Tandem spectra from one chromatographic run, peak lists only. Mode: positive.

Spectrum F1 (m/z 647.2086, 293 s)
#Peak m/z,Rel. Int.
85.029,5
127.037,4
131.047,4
134.061,65
135.064,9
145.067,4
152.071,19
159.029,8
164.072,4
166.055,11
174.025,3
230.106,5
232.094,3
234.108,12
242.093,4
281.076,5
284.155,4
302.104,4
314.101,4
345.237,7
349.132,4
394.076,5
399.154,23
400.161,4
403.202,6
441.157,4
447.202,6
482.169,5
491.654,4
566.177,3
605.527,4
612.043,4
629.188,4
644.262,4
644.678,4
647.209,100

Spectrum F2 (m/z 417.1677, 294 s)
#Peak m/z,Rel. Int.
116.049,4
120.042,5
121.066,4
134.038,7
134.060,100
135.063,7
181.087,6
201.074,5
205.161,4
211.016,4
219.063,11
235.021,6
253.028,4
259.100,4
266.100,5
285.969,5
295.107,6
303.101,4
323.857,6
330.886,5
331.052,4
341.144,4
351.131,5
353.120,6
369.398,6
370.073,4
370.144,5
377.229,10
380.174,6
380.973,5
383.142,5
396.672,5
415.135,10
415.191,6
415.240,6
417.168,51

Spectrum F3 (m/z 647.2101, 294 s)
#Peak m/z,Rel. Int.
81.032,10
130.077,11
134.062,36
144.057,10
147.118,19
152.072,19
176.081,9
199.086,11
201.180,12
225.119,10
243.189,9
286.076,10
296.147,9
300.095,9
302.102,12
335.281,9
337.102,13
341.912,9
345.237,22
347.221,28
349.142,27
354.158,8
367.313,9
399.074,10
399.164,33
400.156,15
408.977,8
439.311,9
443.143,13
467.320,9
480.903,9
482.090,9
521.199,9
603.743,9
645.251,11
647.209,100

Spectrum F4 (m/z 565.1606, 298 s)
#Peak m/z,Rel. Int.
81.072,3
134.060,3
257.070,5
261.180,3
262.176,2
272.091,21
273.101,4
294.075,100
295.019,3
295.077,15
296.080,2
312.085,2
317.148,2
320.127,2
337.102,6
346.060,6
347.065,4
349.046,2
364.072,7
388.708,2
508.083,2
552.119,3
553.105,5

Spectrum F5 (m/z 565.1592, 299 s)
#Peak m/z,Rel. Int.
123.119,2
163.148,3
167.075,3
189.093,2
204.107,3
212.049,3
214.130,2
245.117,2
249.127,2
267.109,3
272.089,7
272.935,3
279.040,5
282.152,3
286.359,4
294.075,100
295.076,17
312.089,3
323.775,3
337.106,8
346.006,3
346.045,4
353.143,3
361.137,3
364.076,3
365.035,3
388.891,4
424.330,4
442.723,3
459.332,3
481.184,3
507.494,5
537.091,3
541.702,3
551.397,2
553.136,3

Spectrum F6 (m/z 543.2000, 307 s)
#Peak m/z,Rel. Int.
247.928,2
262.133,2
279.065,3
280.067,4
281.079,6
283.095,100
284.097,19
301.103,3
348.427,2
383.038,2
395.485,4
400.996,2
460.506,2
466.887,2
498.496,14
507.498,15
507.996,7
510.014,6
516.478,2
516.514,2
519.013,5
540.134,2
541.179,2

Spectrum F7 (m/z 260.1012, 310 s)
#Peak m/z,Rel. Int.
75.035,12
121.066,6
131.049,6
132.056,6
144.083,19
157.028,9
160.089,6
162.028,10
174.025,8
175.121,8
184.057,9
189.057,20
191.035,10
197.058,6
201.052,10
201.085,7
202.022,14
203.037,17
205.049,48
213.053,14
214.045,6
215.037,7
217.053,10
217.931,6
218.069,6
226.066,20
227.073,35
229.051,89
229.085,16
230.055,30
232.917,6
242.196,6
243.068,11
244.072,14
248.943,6
260.103,100

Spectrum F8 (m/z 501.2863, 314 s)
#Peak m/z,Rel. Int.
95.013,5
154.079,2
157.065,3
161.061,4
179.109,2
183.078,3
185.133,3
186.144,3
188.084,2
199.150,3
200.155,3
201.162,4
204.066,10
205.054,2
213.166,7
223.149,3
228.186,5
229.191,4
243.132,2
259.134,3
259.168,6
301.177,2
315.203,5
343.227,100
344.231,19
345.238,6
371.183,2
383.186,5
423.269,4
441.226,4
441.264,13
442.268,8
459.278,6
486.354,2

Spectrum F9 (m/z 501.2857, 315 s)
#Peak m/z,Rel. Int.
95.052,7
121.099,10
133.100,17
145.104,15
159.086,10
161.131,8
171.117,11
209.050,7
209.134,9
211.162,7
213.048,8
227.173,6
241.972,7
244.134,7
249.149,6
258.080,8
266.117,7
277.048,8
288.895,7
315.199,14
316.209,7
335.114,6
343.228,100
344.158,6
344.232,16
345.135,6
351.140,8
381.210,9
395.267,10
421.197,7
436.186,6
441.222,10
441.274,10
442.276,6
459.258,7
499.214,8

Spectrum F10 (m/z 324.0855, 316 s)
#Peak m/z,Rel. Int.
105.033,20
141.161,14
157.107,11
161.106,11
171.088,9
201.092,10
203.028,8
204.035,8
208.088,11
229.088,31
231.933,13
241.053,15
245.094,9
259.098,8
264.089,9
271.098,17
272.152,10
279.088,10
281.083,39
283.062,15
287.092,11
290.088,8
290.167,9
290.821,8
291.091,11
293.087,8
296.882,11
297.114,8
299.092,23
299.848,12
303.083,31
303.176,10
304.082,7
322.141,76
324.082,100

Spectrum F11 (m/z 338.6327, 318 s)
#Peak m/z,Rel. Int.
95.050,7
98.976,39
116.986,14
134.996,24
135.083,6
140.000,12
149.057,7
152.983,6
153.008,6
158.015,10
171.039,6
171.119,8
176.004,6
176.026,12
181.037,6
187.114,11
204.084,6
212.102,11
216.111,11
217.121,6
220.100,8
225.090,11
229.098,18
234.093,24
237.099,7
243.098,26
250.106,10
251.096,9
252.099,7
264.101,13
265.089,6
273.111,19
282.115,8
293.129,7
333.078,8
337.108,100

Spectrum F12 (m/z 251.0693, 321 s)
#Peak m/z,Rel. Int.
134.061,1
251.070,100

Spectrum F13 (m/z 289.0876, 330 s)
#Peak m/z,Rel. Int.
142.047,4
152.030,3
153.072,2
155.088,4
157.069,3
173.055,2
175.041,12
183.083,4
187.041,4
211.078,10
213.057,5
229.086,30
230.092,7
248.059,6
251.069,15
257.065,26
266.072,84
266.211,4
266.273,3
266.305,3
267.077,3
269.077,9
275.078,100
276.080,5
278.085,6
285.044,8
287.089,6

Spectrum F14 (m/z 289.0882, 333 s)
#Peak m/z,Rel. Int.
131.045,2
133.041,3
155.089,5
157.063,3
159.044,3
161.038,4
170.041,3
175.040,10
179.048,4
185.063,3
187.045,4
211.078,10
214.065,2
229.089,33
230.048,3
248.063,6
251.068,27
257.068,35
258.068,2
265.924,2
266.028,2
266.072,92
267.075,4
269.073,3
273.063,3
275.076,100
276.048,2
276.079,5
278.051,2
284.081,3
285.045,9
286.010,2
287.080,3
289.090,3

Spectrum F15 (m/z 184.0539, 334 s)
#Peak m/z,Rel. Int.
85.065,6
124.035,5
128.066,4
129.071,4
133.042,11
141.963,11
142.050,4
143.026,9
152.033,29
152.061,6
152.199,5
155.089,7
156.201,7
159.970,21
161.036,31
161.064,4
169.034,5
170.043,100
170.206,4
171.045,11
172.047,5
172.078,5
175.041,4
179.049,19
179.156,5
180.045,4
180.991,5
181.043,5
182.056,4

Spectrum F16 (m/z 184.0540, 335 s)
#Peak m/z,Rel. Int.
106.038,4
115.024,5
131.023,4
131.982,6
133.041,9
141.956,4
142.987,4
147.042,4
152.033,17
155.034,6
155.065,5
155.087,7
157.108,4
159.830,6
159.977,5
160.019,4
161.039,62
162.025,6
165.056,5
169.062,6
170.042,100
170.167,4
171.038,4
173.045,5
173.979,4
179.045,34
182.051,33

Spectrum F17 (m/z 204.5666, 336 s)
#Peak m/z,Rel. Int.
98.987,19
108.958,20
115.999,25
133.033,35
133.099,19
145.063,33
147.117,19
152.009,65
157.070,28
160.017,90
161.037,30
162.038,34
163.946,26
164.119,27
170.046,62
171.834,13
172.031,72
179.054,19
180.992,19
181.938,27
182.052,94
182.112,24
183.034,32
184.058,74
185.058,73
189.054,28
190.080,33
192.038,100
193.059,59
197.014,28

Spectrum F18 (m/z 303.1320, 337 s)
#Peak m/z,Rel. Int.
193.101,20
194.108,23
197.094,15
202.050,16
204.089,15
206.087,30
206.114,25
218.061,16
220.081,15
221.084,15
226.057,18
231.118,20
240.114,100
241.074,19
244.058,39
245.077,27
249.112,90
251.185,16
252.116,24
258.080,40
259.079,33
261.131,20
261.169,20
262.104,31
263.053,20
263.909,15
269.071,40
271.104,43
272.054,27
274.122,40
280.082,17
282.103,23
286.075,71
287.079,95
288.094,19
290.078,38

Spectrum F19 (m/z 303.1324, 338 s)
#Peak m/z,Rel. Int.
130.082,7
159.041,10
195.057,8
195.077,9
197.091,14
206.075,13
207.052,12
211.063,9
215.087,14
217.105,11
219.102,8
226.083,14
229.121,8
231.116,8
232.030,8
239.089,8
240.110,100
241.070,10
241.121,15
244.055,13
249.119,31
250.121,8
257.073,10
258.075,43
259.079,21
261.186,13
262.102,11
264.328,8
269.070,27
271.087,7
272.055,11
283.090,8
286.073,28
287.079,44
288.087,14
290.078,13

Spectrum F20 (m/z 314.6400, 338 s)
#Peak m/z,Rel. Int.
149.060,5
169.105,8
173.048,7
180.095,4
187.040,9
197.093,4
206.078,15
213.092,4
215.084,16
216.087,5
218.116,21
219.092,8
219.118,8
227.124,6
228.093,7
230.103,4
231.108,8
236.109,5
239.104,19
240.112,100
242.104,4
248.107,4
249.079,4
249.115,53
250.115,6
252.117,8
257.083,18
258.081,4
258.121,6
259.096,4
262.105,30
271.109,18
272.114,4
274.115,11
283.119,5
285.121,4

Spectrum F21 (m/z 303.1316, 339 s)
#Peak m/z,Rel. Int.
115.074,30
160.128,28
193.098,23
201.052,28
205.056,20
206.082,18
212.103,21
215.060,19
221.134,21
222.146,17
229.066,32
230.088,28
237.025,21
240.111,87
241.081,56
244.045,17
244.066,25
244.125,21
245.076,47
248.085,27
249.044,25
249.115,28
250.100,17
252.060,19
252.137,27
258.076,100
259.075,37
269.068,61
270.068,23
272.059,41
281.079,23
283.771,28
286.068,42
287.075,65
288.086,54
290.078,26

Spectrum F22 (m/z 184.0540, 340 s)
#Peak m/z,Rel. Int.
97.972,5
105.033,10
106.039,4
112.011,5
115.978,5
129.071,6
131.973,9
137.032,6
139.060,6
141.964,6
142.045,7
143.026,5
143.997,5
152.032,16
160.020,5
160.989,4
161.036,88
161.170,6
162.041,7
162.192,6
167.015,4
169.028,5
170.044,100
170.122,5
171.047,6
171.108,4
173.051,12
178.063,7
178.980,5
179.046,64
181.044,5
181.983,6
182.051,6
182.069,5

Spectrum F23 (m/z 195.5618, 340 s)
#Peak m/z,Rel. Int.
128.032,3
129.032,4
132.055,3
133.040,3
135.023,4
135.046,5
142.045,3
142.162,4
143.038,3
147.039,6
152.032,23
153.035,3
155.089,4
161.039,78
163.030,3
165.060,4
169.035,3
170.017,8
170.043,100
170.170,3
171.043,3
171.977,3
173.049,12
174.019,4
174.973,8
177.073,3
179.049,35
182.053,18
183.055,3
184.055,13
191.022,3
191.058,7
192.859,3
193.060,28

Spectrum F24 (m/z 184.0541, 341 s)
#Peak m/z,Rel. Int.
96.998,4
105.048,5
106.038,4
113.965,6
128.063,7
130.069,4
133.980,7
134.967,8
142.049,6
142.983,5
147.042,11
147.838,6
151.992,5
152.031,7
152.877,4
154.067,4
155.088,10
157.067,4
159.970,7
160.967,5
161.037,43
166.083,4
170.043,100
173.051,5
174.972,7
179.048,40
181.041,7
182.050,12

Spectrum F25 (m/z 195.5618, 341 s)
#Peak m/z,Rel. Int.
106.026,3
119.013,4
129.075,4
152.029,13
155.097,5
158.926,4
160.039,4
161.038,55
161.174,5
162.038,6
163.804,3
164.040,4
168.059,5
169.998,8
170.043,100
170.095,3
170.170,5
171.048,3
172.040,6
174.976,7
175.053,3
176.039,3
179.047,39
181.044,4
182.053,25
183.086,3
184.056,16
184.219,3
191.057,13
193.057,82

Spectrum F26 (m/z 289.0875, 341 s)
#Peak m/z,Rel. Int.
130.069,3
161.034,5
168.060,3
173.058,4
175.042,6
183.085,3
185.060,8
186.067,3
187.038,3
199.044,3
211.077,3
213.056,6
214.062,5
214.986,3
229.087,41
230.090,4
233.031,3
248.070,7
251.068,17
253.023,3
255.031,4
257.066,26
259.082,4
266.072,99
266.236,5
266.263,4
268.027,6
269.077,5
273.069,8
275.077,100
277.785,3
278.090,5
284.079,3
285.041,10
287.083,3
289.089,9

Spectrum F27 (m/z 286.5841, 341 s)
#Peak m/z,Rel. Int.
142.066,3
152.061,3
155.082,5
159.081,4
161.024,3
168.062,3
168.081,4
169.070,6
170.045,8
174.075,4
175.033,5
187.034,4
196.054,3
201.068,5
211.077,7
213.055,8
229.032,5
229.086,19
233.053,4
239.137,5
244.929,3
246.093,4
248.071,5
257.065,16
259.077,3
265.064,4
266.072,62
266.287,4
267.948,3
269.080,4
273.073,16
274.099,5
275.075,100
283.025,6
284.083,6
285.038,4

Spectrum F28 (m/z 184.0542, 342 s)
#Peak m/z,Rel. Int.
84.947,10
105.035,7
131.899,15
133.040,7
133.981,7
142.046,6
142.057,6
142.987,12
143.025,7
152.166,7
154.992,8
155.089,12
157.050,11
160.982,6
161.039,69
163.029,20
165.013,12
166.793,8
167.086,6
169.027,7
170.041,100
172.039,6
173.044,33
176.068,9
179.046,59
182.054,13

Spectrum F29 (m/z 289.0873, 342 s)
#Peak m/z,Rel. Int.
155.084,5
162.036,5
175.040,7
185.058,5
187.110,5
207.138,9
211.072,17
213.057,13
219.100,7
229.085,52
230.089,5
231.096,6
248.058,5
249.036,6
251.070,22
257.074,14
257.297,5
260.059,5
264.114,5
265.073,10
265.095,7
265.774,5
266.073,100
269.081,20
273.064,17
274.093,9
275.012,6
275.078,73
276.083,13
278.079,11
279.132,6
281.041,6
284.080,11
285.048,9
285.089,6
287.091,9

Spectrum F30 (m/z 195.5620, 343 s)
#Peak m/z,Rel. Int.
123.075,3
124.033,2
128.030,2
133.042,4
133.077,3
134.016,5
135.117,3
142.048,6
143.027,3
152.033,15
153.024,2
155.044,2
160.986,3
161.038,51
161.153,5
166.988,2
168.086,2
170.043,100
170.190,3
171.043,11
172.831,2
173.046,5
174.971,3
176.084,2
179.048,24
180.047,2
180.085,4
182.054,9
184.054,11
186.122,3
191.044,4
193.059,45

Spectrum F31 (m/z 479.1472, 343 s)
#Peak m/z,Rel. Int.
155.092,2
175.036,2
200.050,3
242.048,3
251.068,100
252.072,12
257.071,4
259.095,4
266.071,5
269.076,26
270.080,3
271.091,3
275.070,2
311.090,2
323.113,2
362.098,5
371.105,9
380.113,6
406.208,3
433.191,3
476.153,3
477.116,3
477.191,77

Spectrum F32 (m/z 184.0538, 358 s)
#Peak m/z,Rel. Int.
97.962,6
102.970,10
116.972,8
126.967,8
128.061,11
130.077,9
136.030,13
141.077,6
142.046,11
142.986,10
143.025,9
147.044,15
152.032,32
159.971,23
161.038,83
170.043,100
170.217,8
171.039,7
173.056,11
173.974,9
179.048,52
181.073,11
181.782,7
182.052,30

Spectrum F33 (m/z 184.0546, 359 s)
#Peak m/z,Rel. Int.
97.968,5
128.066,6
131.970,5
141.956,9
147.043,6
148.029,6
151.013,4
152.032,17
152.064,4
155.087,9
157.067,8
159.968,4
161.037,50
162.036,7
163.024,6
165.073,9
166.041,8
168.055,9
168.089,7
169.072,3
169.836,7
170.044,100
173.046,22
177.961,5
177.984,6
179.047,28
182.052,17

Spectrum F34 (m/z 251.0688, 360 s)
#Peak m/z,Rel. Int.
113.040,5
117.089,6
120.044,5
151.094,4
170.965,5
177.050,4
178.093,5
195.057,5
198.978,6
200.061,6
209.039,6
226.953,3
227.074,6
232.056,2
234.951,5
235.131,4
247.737,5
247.881,3
251.072,100

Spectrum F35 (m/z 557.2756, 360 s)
#Peak m/z,Rel. Int.
79.053,16
95.050,35
121.066,22
144.091,13
159.081,12
161.095,14
183.083,15
185.099,14
189.128,16
196.119,12
211.113,14
213.126,15
223.148,14
227.145,15
229.089,43
229.120,13
230.098,15
233.099,13
243.179,15
253.073,12
254.120,31
272.077,14
287.061,16
287.127,12
321.185,21
327.156,20
339.191,16
354.190,13
359.188,17
367.190,100
368.197,22
437.200,23
490.149,13
544.698,15
554.160,18
557.276,40

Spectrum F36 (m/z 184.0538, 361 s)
#Peak m/z,Rel. Int.
113.964,24
128.012,10
128.063,8
131.050,8
133.986,11
134.019,5
143.029,9
152.031,18
152.060,5
155.043,6
157.031,8
159.971,15
160.044,7
161.038,54
164.041,9
166.068,7
167.045,8
170.042,100
172.029,7
173.063,13
174.978,10
178.058,4
179.050,30
179.985,8
180.052,12

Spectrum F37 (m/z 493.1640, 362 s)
#Peak m/z,Rel. Int.
195.066,3
251.071,12
251.128,2
262.079,9
264.073,4
265.085,100
266.089,14
271.081,4
273.083,6
280.088,11
289.090,3
317.071,2
369.106,2
376.116,7
378.118,2
383.129,3
384.139,2
385.121,6

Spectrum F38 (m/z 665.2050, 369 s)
#Peak m/z,Rel. Int.
163.148,4
189.055,5
203.071,2
203.182,3
227.071,2
259.098,23
278.073,6
287.076,23
296.083,30
297.082,4
305.086,9
315.054,6
333.062,11
334.070,3
337.144,3
375.076,5
393.089,3
401.118,3
407.115,7
408.119,3
410.124,12
416.121,57
417.127,11
425.127,14
426.132,4
536.161,100
536.663,66
537.162,25
537.671,4
538.168,2
545.165,5
573.140,2

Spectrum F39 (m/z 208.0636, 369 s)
#Peak m/z,Rel. Int.
115.061,7
124.036,9
125.985,6
128.062,8
142.072,7
143.093,8
143.998,20
146.031,8
147.917,7
149.028,9
153.073,8
156.021,12
162.043,11
163.036,7
165.069,6
167.021,9
167.037,20
167.074,14
175.026,8
176.042,56
178.037,8
185.048,100
185.214,10
185.950,6
187.063,9
188.054,7
194.009,7
194.053,47
197.056,15
198.034,8
199.066,9
202.980,18
203.022,7
204.073,10
208.061,77

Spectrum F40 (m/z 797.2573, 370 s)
#Peak m/z,Rel. Int.
281.080,100
282.083,16
299.090,31
300.091,5
416.122,3
536.162,4
536.661,3
539.170,34
540.170,9

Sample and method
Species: Citrus sinensis
Instrument: maXis 4G
Preparation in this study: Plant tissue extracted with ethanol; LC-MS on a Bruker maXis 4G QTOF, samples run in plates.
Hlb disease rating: 1
Health: Survivor
Material: Roots
Strain: Hamlin
Genotype: rootstock: Swingle
Title: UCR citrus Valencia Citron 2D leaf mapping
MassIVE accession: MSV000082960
